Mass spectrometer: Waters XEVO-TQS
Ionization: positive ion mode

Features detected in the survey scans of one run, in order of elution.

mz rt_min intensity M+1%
293.329 5.42 8.1e6 -
293.521 5.42 6.5e6 -
252.860 5.42 6.0e6 -
253.372 5.42 5.7e6 -
253.244 5.42 5.3e6 -
253.180 5.42 5.2e6 -
252.924 5.42 4.6e6 -
149.632 5.42 4.4e6 -
170.829 5.42 4.3e6 -
253.436 5.42 4.1e6 -
148.671 5.45 1.8e7 -
149.120 5.45 1.6e7 -
148.991 5.45 1.6e7 -
149.248 5.45 1.6e7 -
148.863 5.45 1.5e7 -
148.927 5.45 1.5e7 -
148.799 5.45 1.5e7 -
149.055 5.45 1.4e7 -
148.543 5.45 1.3e7 -
148.607 5.45 1.3e7 -
149.184 5.45 1.3e7 -
293.073 5.45 1.1e7 -
293.137 5.45 1.1e7 -
293.009 5.45 1.1e7 -
292.881 5.45 1.0e7 -
158.085 5.45 9.5e6 -
158.149 5.45 9.3e6 -
157.765 5.45 9.2e6 -
158.021 5.45 9.0e6 -
157.829 5.45 8.7e6 -
292.817 5.45 7.7e6 -
157.893 5.45 7.5e6 -
194.139 5.45 6.3e6 -
292.689 5.45 5.9e6 -
221.995 5.45 5.4e6 -
194.395 5.45 5.0e6 -
194.459 5.45 4.4e6 -
56.129 5.45 4.3e6 -
238.964 5.45 4.3e6 -
148.735 5.49 1.5e7 -
293.265 5.49 1.0e7 -
193.883 5.49 7.7e6 -
315.292 5.49 6.6e6 -
194.011 5.49 6.4e6 -
194.267 5.49 5.9e6 -
68.938 5.49 5.1e6 -
222.315 5.52 5.6e6 -
221.931 5.52 5.4e6 -
68.874 5.52 5.0e6 -
222.379 5.52 4.8e6 -
101.152 5.52 4.6e6 -
171.405 5.52 3.9e6 -
150.272 5.52 3.8e6 -
129.203 5.52 3.5e6 -
178.065 5.56 1.1e7 -
178.001 5.56 1.0e7 -
178.129 5.56 1.0e7 -
69.002 5.56 5.8e6 -
149.888 5.56 4.3e6 -
129.011 5.56 4.0e6 -
228.142 5.59 4.1e7 -
228.206 5.59 3.9e7 -
228.078 5.59 3.7e7 -
228.335 5.59 3.7e7 -
227.950 5.59 3.7e7 -
228.399 5.59 3.6e7 -
227.822 5.59 3.5e7 -
228.014 5.59 3.3e7 -
228.270 5.59 3.3e7 -
227.886 5.59 3.0e7 -
228.463 5.59 2.9e7 -
227.758 5.59 2.5e7 -
250.171 5.59 2.5e7 -
250.427 5.59 2.4e7 -
227.694 5.59 2.3e7 -
250.043 5.59 2.3e7 -
250.107 5.59 2.3e7 -
250.235 5.59 2.3e7 -
250.299 5.59 2.3e7 -
249.850 5.59 2.1e7 -
249.978 5.59 2.1e7 -
249.914 5.59 2.1e7 -
250.363 5.59 1.9e7 -
249.786 5.59 1.8e7 -
144.381 5.59 1.3e7 -
177.937 5.59 1.0e7 -
177.809 5.59 9.8e6 -
178.386 5.59 8.6e6 -
266.051 5.59 8.1e6 -
265.923 5.59 6.4e6 -
251.515 5.59 5.1e6 -
128.947 5.59 5.0e6 -
160.903 5.59 4.0e6 -
146.558 5.62 2.3e7 -
228.527 5.62 1.9e7 -
280.395 5.62 5.1e6 -
182.228 5.62 4.9e6 -
149.696 5.62 4.2e6 -
144.509 5.66 4.2e7 -
178.193 5.66 1.0e7 -
